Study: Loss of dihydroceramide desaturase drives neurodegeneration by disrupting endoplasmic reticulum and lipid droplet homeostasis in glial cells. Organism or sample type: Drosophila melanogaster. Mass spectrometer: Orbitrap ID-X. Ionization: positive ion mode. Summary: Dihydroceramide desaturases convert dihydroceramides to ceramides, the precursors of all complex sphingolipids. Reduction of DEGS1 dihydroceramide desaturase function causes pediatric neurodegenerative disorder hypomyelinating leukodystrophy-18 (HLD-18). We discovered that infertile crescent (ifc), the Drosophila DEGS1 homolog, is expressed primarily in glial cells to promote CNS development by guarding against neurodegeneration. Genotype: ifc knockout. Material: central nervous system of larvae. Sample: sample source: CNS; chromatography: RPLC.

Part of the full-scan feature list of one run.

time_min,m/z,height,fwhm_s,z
15.95,861.489,8.2e4,6,-
15.95,741.513,6.4e4,14,-
15.95,839.507,6.3e4,6,-
15.95,701.499,6.1e4,4,-
15.95,1436.515,4.8e4,4,-
15.95,931.437,4.6e4,4,-
15.96,210.134,1.5e5,41,-
15.96,708.511,9.7e4,6,1
15.96,1424.024,7.4e4,5,-
15.97,769.478,4.5e4,5,-
15.98,707.508,2.1e5,5,-
15.98,639.612,1.4e5,12,-
15.98,1401.541,5.0e4,6,-
15.98,566.478,4.7e4,5,-
15.99,794.554,1.0e5,6,1
15.99,1020.781,1.6e5,7,1
15.99,768.551,8.5e4,8,-
16.00,510.895,1.2e5,8,2
16.00,790.608,1.1e5,6,1
16.00,797.633,4.8e4,3,-
16.01,907.434,4.5e4,7,-
16.01,1475.999,1.4e5,7,-
16.01,776.460,7.2e4,11,-
16.01,1478.006,6.5e4,8,-
16.01,769.536,4.8e4,5,1
16.01,769.554,4.8e4,6,-
16.02,717.563,8.7e4,6,-
16.02,796.629,8.6e4,6,-
16.02,1454.519,5.6e4,8,-
16.02,1443.528,5.0e4,4,-
16.02,594.509,4.5e4,6,-
16.03,915.471,1.6e5,10,1
16.03,1477.003,1.2e5,12,-
16.03,717.488,7.2e4,4,-
16.03,1498.984,6.0e4,6,-
16.03,1145.774,4.7e4,8,-
16.03,511.898,4.6e4,5,-
16.04,638.608,2.6e5,15,-
16.04,893.489,1.4e5,14,-
16.05,914.468,3.2e5,15,-
16.05,822.456,1.5e5,14,1
16.05,828.473,9.8e4,12,-
16.05,722.507,5.1e4,9,-
16.05,1195.734,4.7e4,8,2
16.06,582.473,3.2e5,6,1
16.06,823.482,9.5e4,9,-
16.06,839.447,6.9e4,9,-
16.06,1497.981,6.2e4,6,-
16.06,845.463,1.7e5,8,1
16.06,817.465,8.8e4,11,1
16.06,930.435,8.1e4,10,-
16.06,890.444,4.6e4,16,-
16.06,726.530,4.6e4,5,1
16.06,818.445,4.5e4,8,1
16.07,958.431,1.4e5,9,-
16.08,936.450,1.8e5,10,1
16.08,659.492,9.5e4,7,2
16.08,668.619,9.4e4,13,1
16.08,952.415,6.9e4,9,-
16.08,1144.771,6.3e4,11,-
16.08,1317.975,5.9e4,5,1
16.08,758.512,4.7e4,5,1
16.08,974.399,4.7e4,9,-
16.08,1172.801,9.1e4,10,1
16.10,980.414,6.2e4,6,1
16.10,959.435,5.2e4,9,-
16.12,440.863,5.2e4,4,-
16.14,660.559,2.0e5,5,-
16.15,646.544,3.3e5,5,1
16.15,605.500,1.4e5,6,1
16.15,726.588,1.2e5,5,1
16.15,520.485,8.0e4,37,-
16.15,581.421,7.8e4,5,1
16.15,574.523,4.5e4,5,-
16.15,559.439,3.6e5,6,1
16.15,632.528,1.1e5,10,-
16.15,603.477,7.8e4,6,1
16.15,705.524,5.8e4,10,-
16.16,661.563,9.2e4,5,-
16.16,487.418,5.9e4,5,1
16.17,604.497,3.5e5,6,-
16.17,617.492,1.0e5,6,1
16.17,1458.051,6.6e4,5,1
16.17,1006.429,6.5e4,9,-
16.17,543.342,5.0e4,33,-
16.17,491.434,4.3e4,26,-
16.19,776.543,4.3e4,7,1
16.19,780.493,1.1e5,7,1
16.19,794.567,4.3e4,6,-
16.20,829.643,3.7e5,5,1
16.20,601.519,3.0e5,6,1
16.20,718.574,1.7e5,7,1
16.20,826.490,1.4e5,7,1
16.20,849.497,8.8e4,8,1
16.20,854.489,8.7e4,8,-
16.20,787.595,8.7e4,7,1
16.20,956.452,7.4e4,9,-
16.21,843.658,3.1e5,6,1
16.21,984.447,1.1e5,9,1
16.21,978.431,6.2e4,8,-
16.21,802.476,5.9e4,7,1
16.21,492.454,3.5e5,47,1
16.21,940.483,2.7e5,7,1
16.21,962.465,1.8e5,9,1
16.21,918.502,1.7e5,7,1
16.21,848.472,1.1e5,7,1
16.21,865.462,8.3e4,7,1
16.21,843.480,7.8e4,5,1
16.21,662.571,4.6e4,7,-
16.22,576.466,2.2e5,2,1
16.22,553.390,8.2e4,3,-
16.22,746.625,7.5e4,3,1
16.22,740.544,5.8e4,5,-
16.22,619.516,4.6e4,2,-
16.22,855.492,4.4e4,6,1
16.22,664.624,4.3e4,13,-
16.23,620.525,1.2e5,5,1
16.23,592.494,1.1e5,6,1
16.23,815.627,4.8e4,6,-
16.23,541.538,9.5e4,7,1
16.24,747.646,2.0e5,5,1
16.24,871.479,1.7e5,9,1
16.27,540.535,2.4e5,8,-
16.27,556.541,4.5e4,6,1
16.29,794.554,8.2e4,6,-
16.31,513.507,3.3e5,6,1
16.31,687.544,2.6e5,6,1
16.31,534.486,1.3e5,6,1
16.31,752.603,1.0e5,6,-
16.31,709.526,5.3e4,5,1
16.31,814.559,5.0e4,6,1
16.33,548.517,3.4e5,37,1
16.33,220.935,1.7e5,21,-
16.33,418.881,8.8e4,18,-
16.33,440.863,6.9e4,17,-
16.33,726.543,5.1e4,5,-
16.34,327.895,6.0e4,17,-
16.34,802.559,5.9e4,6,-
16.34,753.607,5.4e4,5,1
16.34,693.526,5.9e4,8,-
16.36,242.917,1.4e5,19,-
16.36,748.486,9.2e4,6,1
16.36,560.903,5.6e4,6,1
16.36,264.899,4.9e4,18,-
16.38,726.504,2.2e5,6,1
16.38,692.522,1.2e5,8,-
16.38,396.899,6.1e4,20,-
16.38,1120.797,5.6e4,7,1
16.38,304.888,4.3e4,14,-
16.40,462.845,4.6e4,11,-
16.40,255.945,5.0e4,31,-
16.42,468.390,5.5e4,48,-
16.44,530.348,1.3e5,15,1
16.44,984.447,7.5e4,6,1
16.44,918.502,5.4e4,7,1
16.44,849.497,5.2e4,6,-
16.44,1006.430,5.2e4,6,1
16.44,826.490,4.7e4,6,-
16.44,848.472,4.5e4,6,1
16.45,460.269,1.4e5,60,1
16.45,940.484,1.1e5,6,-
16.45,601.519,9.7e4,6,1
16.45,962.466,9.0e4,6,1
16.45,383.367,6.0e4,5,1
16.45,502.316,5.6e4,50,1
16.45,1484.068,5.2e4,4,1
16.46,843.658,1.2e5,6,1
16.46,650.512,4.6e4,11,1
16.46,787.596,4.4e4,5,1
16.46,786.502,3.2e5,6,1
16.46,756.552,1.6e5,8,1
16.46,829.643,1.1e5,6,1
16.46,871.480,1.0e5,6,1
16.46,780.492,4.4e4,6,-
16.47,941.487,4.7e4,6,-
16.49,976.561,4.7e4,5,1
16.50,682.562,1.4e5,6,1
16.51,818.279,1.2e5,5,-
16.51,817.259,9.4e4,4,1
16.51,710.593,7.0e4,5,1
16.51,719.541,5.3e4,7,-
16.52,790.248,3.1e5,5,1
16.52,774.502,5.6e4,5,1
16.53,752.520,1.3e5,5,1
16.53,718.538,1.0e5,7,-
16.54,819.280,7.3e4,5,1
16.54,606.554,5.9e4,7,-
16.55,887.562,1.8e5,5,1
16.55,910.637,1.1e5,5,1
16.55,909.544,7.0e4,4,1
16.55,257.074,4.6e4,39,-
16.57,865.579,1.5e5,6,1
16.57,605.550,1.5e5,5,-
16.57,925.503,4.7e4,12,-
16.57,889.567,4.4e4,5,-
16.58,1002.494,1.2e5,10,1
16.58,1491.117,6.8e4,2,-
16.58,666.586,5.7e4,9,-
16.58,556.442,5.3e4,25,-
16.58,893.542,5.2e4,2,-
16.59,981.515,1.4e5,10,1
16.59,447.396,1.2e5,45,-
16.59,852.560,7.0e4,9,-
16.59,880.539,6.3e4,5,-
16.59,617.466,4.6e4,51,-
16.59,656.401,4.6e4,45,-
16.60,800.544,1.4e5,3,-
16.60,936.548,1.4e5,7,1
16.60,1192.800,1.3e5,5,-
16.60,822.548,8.3e4,7,-
16.60,935.528,6.8e4,9,-
16.60,700.426,5.6e4,42,-
16.60,1270.319,5.4e4,4,-
16.60,720.492,4.9e4,6,-
16.60,1273.320,4.4e4,4,-
16.61,765.635,3.3e5,6,1
16.61,861.527,1.5e5,9,1
16.61,912.524,1.3e5,6,-
16.61,1250.837,1.0e5,6,2
16.61,1247.833,7.9e4,2,-
16.61,1202.837,6.2e4,3,-
16.61,844.537,3.1e5,7,1
16.61,862.708,2.7e5,7,-
16.61,779.558,2.0e5,6,2
16.61,1151.363,1.8e5,5,1
16.61,1152.867,1.4e5,3,-
16.61,698.509,1.4e5,7,1
16.61,665.583,1.2e5,15,-
16.61,1220.831,1.1e5,5,1
16.61,883.518,1.1e5,8,-
16.61,1436.104,1.0e5,4,1
16.61,814.054,9.9e4,4,2
16.61,892.534,8.5e4,6,-
16.61,1159.346,8.4e4,4,1
16.61,878.530,8.3e4,5,2
16.61,834.509,7.3e4,9,1
16.61,871.050,6.8e4,4,-
16.61,1160.850,6.7e4,3,-
16.61,876.531,6.2e4,8,-
16.61,1016.654,5.6e4,2,-
16.61,1258.822,5.1e4,4,-
16.61,834.677,4.8e4,4,-
16.62,840.525,1.9e5,9,1
16.62,383.321,1.2e5,6,2
16.62,882.040,1.2e5,6,-
16.62,1204.843,1.0e5,3,2
16.62,1193.804,1.0e5,5,-
16.62,822.046,1.0e5,4,-
16.62,1261.327,8.0e4,6,2
16.62,1490.116,5.5e4,5,-
16.62,833.673,5.0e4,7,-
16.62,771.575,3.5e5,6,2
16.62,1162.354,3.0e5,4,2
16.62,848.693,2.9e5,7,1
16.62,890.620,1.4e5,7,1
16.62,399.770,1.1e5,5,2
16.62,780.561,9.0e4,5,-
16.62,765.599,6.8e4,6,-
16.62,606.509,6.4e4,6,-
16.62,913.528,6.2e4,9,-
16.62,1191.333,6.1e4,2,2
16.62,1234.324,6.1e4,3,2
16.62,828.560,5.7e4,7,-
16.62,1272.821,5.6e4,4,-
16.62,1174.393,5.3e4,2,-
16.62,767.640,5.3e4,2,-
16.62,817.063,4.5e4,8,-
16.63,799.544,2.9e5,6,-
16.63,1151.865,2.4e5,4,-
16.63,974.496,8.5e4,9,1
16.63,863.713,7.2e4,6,-
16.64,1205.846,1.0e5,6,-
16.64,1269.813,7.1e4,5,-
16.64,879.535,6.9e4,3,1
16.64,659.993,6.3e4,4,-
16.64,871.051,6.3e4,3,-
16.64,1202.336,6.1e4,5,-
16.64,1250.337,5.6e4,5,-
16.64,1262.833,4.8e4,4,-
16.64,955.300,1.7e5,6,1
16.64,967.295,9.2e4,6,-
16.64,1164.361,7.9e4,6,-
16.64,893.033,6.3e4,6,2
16.64,1258.321,4.6e4,4,-
16.64,659.492,4.5e4,6,-
16.65,881.540,1.6e5,8,1
16.65,1159.848,8.7e4,5,-
16.65,929.513,7.0e4,9,-
16.65,518.493,4.9e4,6,-
16.65,919.485,4.6e4,4,-
16.65,690.507,4.6e4,9,-
16.65,980.512,2.5e5,10,-
16.65,889.523,8.2e4,8,2
16.65,996.479,6.3e4,11,1
16.65,760.671,5.4e4,4,-
16.66,951.280,3.3e5,5,1
16.66,965.296,1.1e5,6,1
16.66,918.542,8.0e4,10,-
16.66,726.531,4.9e4,9,-
16.67,708.577,1.6e5,4,1
16.67,968.294,4.7e4,6,-
16.68,1003.496,5.1e4,5,-
16.68,541.539,4.3e4,9,-
16.69,952.522,6.7e4,11,-
16.69,360.363,4.5e4,5,-
16.69,736.608,6.0e4,4,-
16.73,795.574,1.3e5,6,2
16.73,708.511,7.4e4,6,1
16.73,677.559,7.3e4,5,-
16.74,760.626,1.2e5,3,-
16.74,829.511,4.4e4,7,-
16.75,834.523,1.9e5,7,1
16.75,837.624,5.8e4,8,-
16.75,988.505,5.6e4,8,-
16.75,1212.838,5.2e4,3,-
16.75,805.574,9.6e4,6,-
16.75,895.567,7.0e4,7,-
16.75,785.085,6.6e4,7,2
16.76,704.516,1.0e5,71,-
16.76,606.554,7.5e4,6,-
16.76,827.564,4.4e4,5,-
16.76,966.523,4.4e4,9,-
16.77,825.560,1.8e5,6,-
16.77,787.560,1.6e5,6,-
16.77,748.585,1.5e5,7,-
16.77,1202.381,1.1e5,3,-
16.77,916.636,1.0e5,6,1
16.77,798.594,1.0e5,6,-
16.77,962.564,9.0e4,6,-
16.77,848.564,7.1e4,2,-
16.77,694.496,6.9e4,7,-
16.77,908.056,6.2e4,6,2
16.77,1177.881,5.1e4,4,2
16.77,787.638,1.8e5,5,-
16.77,784.586,8.2e4,4,1
16.77,806.577,6.6e4,5,-
16.77,1215.351,5.5e4,5,2
16.77,1190.385,5.5e4,3,1
16.77,836.530,4.5e4,4,-
16.77,939.544,4.4e4,10,-
16.77,1001.516,4.4e4,6,-
16.78,984.546,3.2e5,9,1
16.78,888.724,1.7e5,7,-
16.78,828.508,9.5e4,6,-
16.78,1007.531,9.1e4,8,-
16.78,1022.495,5.9e4,7,-
16.78,891.679,5.8e4,7,-
16.78,787.536,5.8e4,5,-
16.78,1201.379,5.4e4,4,2
16.78,1211.843,4.4e4,3,-
16.79,835.617,2.6e5,7,1
16.79,809.084,2.5e5,5,-
16.79,797.591,1.6e5,5,2
16.79,605.550,1.5e5,6,-
16.79,866.541,1.3e5,7,-
16.79,877.664,8.5e4,7,1
16.79,826.560,7.4e4,5,-
16.79,848.062,5.8e4,4,1
16.79,955.530,5.2e4,10,1
16.79,888.546,5.0e4,9,-
16.79,896.565,4.8e4,5,2
16.79,540.447,4.8e4,12,-
16.79,652.449,4.6e4,6,-
16.79,859.689,4.5e4,6,-
16.79,552.635,1.1e5,11,-
16.79,1190.888,7.4e4,3,1
16.79,904.546,4.8e4,5,-
16.79,661.492,4.6e4,15,-
16.80,824.556,3.5e5,6,-
16.80,876.570,3.2e5,7,1
16.80,786.557,3.1e5,8,-
16.80,887.721,2.9e5,6,-
16.80,790.613,2.6e5,6,1
16.80,870.552,2.0e5,8,1
16.80,1006.528,2.0e5,9,-
16.80,786.655,1.9e5,5,1
16.80,806.075,9.7e4,6,-
16.80,938.540,9.2e4,7,-
16.80,749.589,6.6e4,4,-
16.80,906.556,5.8e4,5,-
16.80,951.518,5.6e4,9,-
16.80,839.566,5.6e4,2,2
16.80,1203.856,4.8e4,4,-
16.80,617.466,4.6e4,15,-
16.80,371.316,4.3e4,46,-
16.80,714.504,1.1e5,6,1
16.80,868.545,6.2e4,6,-
16.80,1251.882,5.9e4,5,-
16.80,780.573,4.4e4,6,-
16.81,1028.510,7.7e4,9,-
16.81,887.543,7.2e4,8,-
16.81,412.778,6.5e4,6,-
16.81,1000.513,6.0e4,9,-
16.81,889.726,5.8e4,5,-
16.81,716.437,4.8e4,17,-
16.81,860.524,4.8e4,7,-
16.82,1278.910,1.3e5,5,1
16.82,759.571,1.0e5,2,-
16.82,1215.746,3.1e5,6,1
16.82,1199.772,2.7e5,5,1
